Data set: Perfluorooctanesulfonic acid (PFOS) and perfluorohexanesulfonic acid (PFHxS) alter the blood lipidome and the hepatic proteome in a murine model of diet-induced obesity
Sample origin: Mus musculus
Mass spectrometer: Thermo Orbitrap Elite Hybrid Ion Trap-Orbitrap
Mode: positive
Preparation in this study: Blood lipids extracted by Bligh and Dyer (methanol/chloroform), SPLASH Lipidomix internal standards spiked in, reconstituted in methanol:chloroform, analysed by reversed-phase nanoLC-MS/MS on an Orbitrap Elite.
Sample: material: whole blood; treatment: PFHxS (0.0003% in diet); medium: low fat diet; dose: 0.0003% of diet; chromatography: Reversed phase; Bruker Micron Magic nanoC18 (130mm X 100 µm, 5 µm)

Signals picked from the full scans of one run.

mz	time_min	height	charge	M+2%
414.206	35.95	4.3e3	-	-
359.251	35.95	2.8e3	-	-
375.913	35.95	2.0e3	-	-
376.748	35.95	1.9e3	-	-
376.681	35.95	1.9e3	-	-
376.688	35.95	1.8e3	-	-
376.619	35.95	1.8e3	-	-
375.841	35.95	1.8e3	-	-
375.830	35.95	1.8e3	-	-
376.648	35.95	1.7e3	-	-
376.906	35.95	1.6e3	-	-
376.736	35.95	1.6e3	-	-
376.788	35.95	1.5e3	-	-
375.691	35.95	7.9e2	-	-
375.647	35.95	7.0e2	-	-
421.317	35.99	7.8e3	1	-
477.379	35.99	5.1e3	1	-
449.348	35.99	4.1e3	-	-
376.632	35.99	2.5e3	-	-
382.208	35.99	2.4e3	-	-
375.893	35.99	2.1e3	-	-
375.760	35.99	2.1e3	-	-
375.730	35.99	1.8e3	-	-
434.312	35.99	1.5e3	-	-
376.708	35.99	1.5e3	-	-
376.625	35.99	1.4e3	-	-
438.181	35.99	1.3e3	-	-
375.784	35.99	1.3e3	-	-
376.576	35.99	1.2e3	-	-
903.449	35.99	1.2e3	-	-
376.812	35.99	1.1e3	-	-
375.705	35.99	1.0e3	-	-
359.148	35.99	1.0e3	-	-
460.211	35.99	9.1e2	-	-
375.676	35.99	9.0e2	-	-
407.300	35.99	6.4e2	-	-
528.197	36.04	2.4e3	-	-
376.548	36.04	2.3e3	-	-
375.847	36.04	1.9e3	-	-
375.883	36.04	1.7e3	-	-
376.784	36.04	1.6e3	-	-
375.789	36.04	1.6e3	-	-
376.694	36.04	1.5e3	-	-
376.793	36.04	1.4e3	-	-
376.589	36.04	1.4e3	-	-
375.723	36.04	1.3e3	-	-
376.822	36.04	9.5e2	-	-
534.214	36.04	6.4e2	-	-
376.741	36.07	1.9e3	-	-
375.754	36.07	1.6e3	-	-
397.929	36.07	1.1e3	-	-
383.079	36.11	6.4e3	-	-
464.207	36.11	1.3e3	-	-
393.298	36.19	9.8e3	1	-
350.987	36.19	7.2e3	-	-
414.269	36.19	2.7e3	-	-
441.297	36.19	2.0e3	-	-
423.235	36.19	1.8e3	-	-
365.193	36.19	1.4e3	-	-
698.467	36.19	1.2e3	-	-
391.321	36.19	1.1e3	-	-
416.285	36.19	1.0e3	-	-
478.329	36.26	1.1e4	1	-
616.174	36.26	9.4e3	1	-
399.021	36.26	7.8e3	-	-
467.102	36.26	6.0e3	1	31
395.147	36.26	4.4e3	-	-
427.059	36.26	3.1e3	-	-
475.055	36.26	3.0e3	-	-
383.295	36.26	3.0e3	-	-
501.086	36.26	2.8e3	-	-
480.157	36.26	2.7e3	-	-
537.165	36.26	2.4e3	-	-
742.492	36.26	2.4e3	1	-
432.068	36.26	2.4e3	-	-
541.119	36.26	2.4e3	-	-
697.359	36.26	2.0e3	-	-
453.140	36.26	1.8e3	-	-
835.500	36.26	1.8e3	-	-
615.369	36.26	1.7e3	-	-
405.262	36.26	1.7e3	-	-
536.333	36.26	1.6e3	-	-
451.259	36.26	1.5e3	-	-
425.215	36.26	1.4e3	-	-
383.098	36.26	1.3e3	-	-
391.210	36.26	1.3e3	-	-
365.106	36.26	1.2e3	-	-
874.571	36.26	1.2e3	-	-
497.166	36.26	1.1e3	-	-
351.178	36.26	1.1e3	-	-
363.178	36.26	1.0e3	-	-
361.198	36.26	8.7e2	-	-
389.112	36.34	9.2e3	1	15
504.344	36.34	6.2e3	1	-
610.182	36.34	4.5e3	1	-
623.154	36.34	4.3e3	-	-
747.448	36.34	3.7e3	1	-
703.421	36.34	3.6e3	1	-
522.354	36.34	3.3e3	1	-
659.395	36.34	3.1e3	1	-
395.259	36.34	2.7e3	-	-
400.057	36.34	2.7e3	-	-
461.951	36.34	2.4e3	-	-
786.519	36.34	2.1e3	1	-
653.333	36.34	1.9e3	-	-
458.100	36.34	1.5e3	-	-
473.271	36.34	1.5e3	-	-
429.246	36.34	1.5e3	-	-
441.105	36.34	1.4e3	-	-
544.338	36.34	1.4e3	-	-
609.307	36.34	1.4e3	-	-
502.328	36.34	1.4e3	-	-
365.136	36.34	1.3e3	-	-
393.210	36.34	1.3e3	-	-
1074.305	36.34	1.2e3	-	-
741.386	36.34	1.2e3	-	-
495.283	36.34	1.1e3	-	-
456.120	36.34	1.1e3	-	-
463.130	36.41	1.4e4	-	-
383.149	36.41	7.6e3	-	-
425.288	36.41	3.8e3	-	-
396.062	36.41	3.2e3	-	-
791.474	36.41	2.9e3	-	-
399.272	36.41	2.8e3	-	-
465.127	36.41	2.5e3	-	-
534.317	36.41	2.5e3	-	-
830.546	36.41	2.4e3	-	-
443.298	36.41	1.8e3	-	-
367.300	36.41	1.7e3	-	-
406.350	36.41	1.6e3	-	-
375.214	36.41	1.4e3	-	-
619.400	36.41	1.4e3	-	-
455.029	36.41	1.1e3	-	-
726.558	36.41	1.1e3	-	-
672.421	36.41	1.0e3	-	-
739.649	36.41	9.8e2	-	-
487.324	36.49	1.5e3	-	-
383.204	36.49	1.4e3	-	-
523.115	36.49	1.3e3	-	-
440.089	36.49	1.2e3	-	-
502.291	36.52	2.7e3	-	-
397.222	36.52	1.8e3	-	-
459.024	36.52	1.4e3	-	-
773.377	36.56	1.3e4	-	-
795.359	36.56	1.1e4	-	-
582.910	36.56	7.0e3	-	-
584.907	36.56	5.7e3	-	-
367.332	36.56	5.6e3	-	-
425.149	36.56	3.4e3	-	-
404.220	36.56	3.0e3	1	-
459.232	36.56	1.9e3	-	-
370.116	36.56	1.8e3	-	-
746.525	36.62	1.1e3	-	-
363.214	36.66	2.5e3	-	-
353.344	36.66	2.5e3	-	-
538.349	36.66	1.5e3	-	-
702.498	36.66	1.4e3	-	-
377.230	36.66	1.4e3	-	-
575.374	36.66	1.2e3	-	-
426.291	36.66	8.7e2	-	-
412.257	36.72	1.3e4	-	-
570.546	36.72	6.4e3	-	-
473.057	36.72	2.3e3	-	-
365.229	36.72	2.2e3	-	-
650.437	36.72	2.1e3	-	-
397.275	36.72	2.0e3	-	-
707.453	36.72	1.6e3	-	-
425.127	36.72	1.6e3	-	-
520.338	36.72	1.6e3	-	-
449.287	36.72	1.6e3	-	-
549.038	36.72	1.5e3	-	-
394.301	36.72	1.5e3	-	-
381.298	36.72	1.3e3	-	-
663.427	36.72	1.3e3	-	-
385.274	36.72	1.2e3	-	-
359.219	36.72	1.2e3	-	-
607.555	36.72	1.2e3	-	-
396.976	36.72	1.1e3	-	-
564.126	36.72	1.1e3	-	-
581.363	36.72	1.1e3	-	-
526.292	36.72	1.1e3	-	-
449.114	36.72	1.0e3	-	-
473.040	36.80	1.2e4	1	23
400.249	36.80	9.4e3	-	-
367.209	36.80	5.4e3	-	-
417.017	36.80	3.2e3	-	-
629.193	36.80	3.2e3	-	-
471.097	36.80	2.7e3	-	-
469.081	36.80	2.7e3	-	-
433.047	36.80	2.4e3	-	-
480.308	36.80	2.1e3	-	-
389.305	36.80	1.4e3	-	-
459.096	36.80	1.1e3	-	-
420.030	36.80	9.6e2	-	-
369.183	36.80	9.3e2	-	-
491.067	36.84	5.4e3	-	-
387.272	36.84	3.7e3	-	-
630.190	36.84	2.2e3	-	-
501.077	36.84	2.1e3	-	-
497.342	36.84	1.3e3	-	-
